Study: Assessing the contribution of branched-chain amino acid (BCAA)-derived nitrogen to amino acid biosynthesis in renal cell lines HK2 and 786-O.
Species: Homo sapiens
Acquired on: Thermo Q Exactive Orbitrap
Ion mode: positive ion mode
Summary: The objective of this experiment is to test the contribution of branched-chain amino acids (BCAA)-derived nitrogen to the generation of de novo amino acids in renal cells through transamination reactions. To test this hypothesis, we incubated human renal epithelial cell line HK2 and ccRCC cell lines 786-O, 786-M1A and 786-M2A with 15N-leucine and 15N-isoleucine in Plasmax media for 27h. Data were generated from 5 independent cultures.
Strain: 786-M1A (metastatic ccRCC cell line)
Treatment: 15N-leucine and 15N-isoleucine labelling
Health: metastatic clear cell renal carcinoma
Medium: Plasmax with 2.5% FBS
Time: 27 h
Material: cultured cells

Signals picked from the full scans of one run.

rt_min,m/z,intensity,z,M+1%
19.84,164.066,6.8e5,1,15
19.84,463.145,1.0e5,-,-
19.84,166.974,8.8e4,-,-
19.89,135.101,1.0e6,-,-
19.91,98.984,8.8e5,-,-
19.91,159.007,1.1e5,-,-
19.95,79.021,1.4e5,-,-
19.95,171.959,9.4e4,-,-
19.97,617.945,8.0e4,-,-
20.04,710.502,1.0e5,-,-
20.04,618.943,9.7e4,-,-
20.06,256.058,1.4e5,-,-
20.06,146.081,1.2e5,-,-
20.06,329.024,8.3e4,-,-
20.10,98.984,8.5e5,-,-
20.21,141.050,2.5e5,-,-
20.23,236.112,4.6e5,-,-
20.23,134.081,1.0e5,-,-
20.25,462.145,2.6e5,-,-
20.25,284.196,2.2e5,-,-
20.25,710.785,9.8e4,-,-
20.27,98.984,8.8e5,-,-
20.27,123.040,8.5e5,-,-
20.27,157.028,2.5e5,-,-
20.27,236.896,1.3e5,-,-
20.27,114.055,9.0e4,-,-
20.27,710.929,8.3e4,-,-
20.30,181.028,1.3e5,-,-
20.30,125.038,1.2e5,-,-
20.32,215.163,1.8e5,-,-
20.32,618.569,8.7e4,-,-
20.32,342.860,8.1e4,-,-
20.36,137.070,2.3e5,-,-
20.38,98.984,9.1e5,-,-
20.41,140.997,3.1e5,-,-
20.43,143.039,1.0e6,-,-
20.43,182.023,7.6e5,1,7
20.43,159.065,2.2e5,-,-
20.43,166.046,1.7e5,-,-
20.43,166.064,1.3e5,-,-
20.43,124.041,1.3e5,-,-
20.43,212.080,1.0e5,-,-
20.43,167.012,9.2e4,-,-
20.45,88.075,9.2e5,-,-
20.47,143.010,8.6e4,-,-
20.51,327.027,9.6e4,-,-
20.51,217.068,8.3e4,-,-
20.56,141.090,2.1e5,-,-
20.56,122.547,1.3e5,-,-
20.56,212.127,1.3e5,-,-
20.56,212.985,1.3e5,-,-
20.56,227.127,9.7e4,-,-
20.56,163.029,8.0e4,-,-
20.58,332.278,3.2e5,-,-
20.58,212.060,9.5e4,-,-
20.58,304.936,8.3e4,-,-
20.60,212.103,2.1e5,-,-
20.60,304.261,1.1e5,-,-
20.60,166.049,8.6e4,-,-
20.62,376.058,1.0e5,-,-
20.68,212.084,2.1e5,-,-
20.68,197.016,1.1e5,-,-
20.71,98.984,9.0e5,-,-
20.71,120.023,1.6e5,-,-
20.73,372.064,2.9e5,-,-
20.77,119.039,2.9e5,-,-
20.77,223.049,1.6e5,-,-
20.79,116.001,1.8e5,-,-
20.81,145.018,9.4e4,-,-
20.84,235.080,4.3e5,-,-
20.84,374.061,3.0e5,-,-
20.84,275.103,1.3e5,-,-
20.84,445.163,1.1e5,-,-
20.86,216.066,8.4e5,-,-
20.88,236.072,2.9e5,-,-
20.88,124.096,1.1e5,-,-
20.90,88.112,3.5e5,-,-
20.96,102.013,8.9e4,-,-
20.99,212.084,2.6e5,-,-
21.01,169.085,8.3e4,-,-
21.03,98.984,9.0e5,-,-
21.03,126.052,9.6e4,-,-
21.05,122.081,2.1e5,-,-
21.05,213.093,1.8e5,-,-
21.05,304.229,1.2e5,-,-
21.09,288.224,9.5e5,-,-
21.09,215.093,1.3e5,-,-
21.09,202.068,1.3e5,-,-
21.12,227.102,1.9e5,-,-
21.14,127.074,9.2e4,-,-
21.14,169.122,8.8e4,-,-
21.16,289.226,1.2e5,-,-
21.18,98.984,1.1e6,-,-
21.18,212.105,2.5e5,-,-
21.18,304.265,1.2e5,-,-
21.18,212.108,1.0e5,-,-
21.18,137.045,8.3e4,-,-
21.18,201.175,8.2e4,-,-
21.20,570.455,1.8e5,-,-
21.20,343.294,9.7e4,-,-
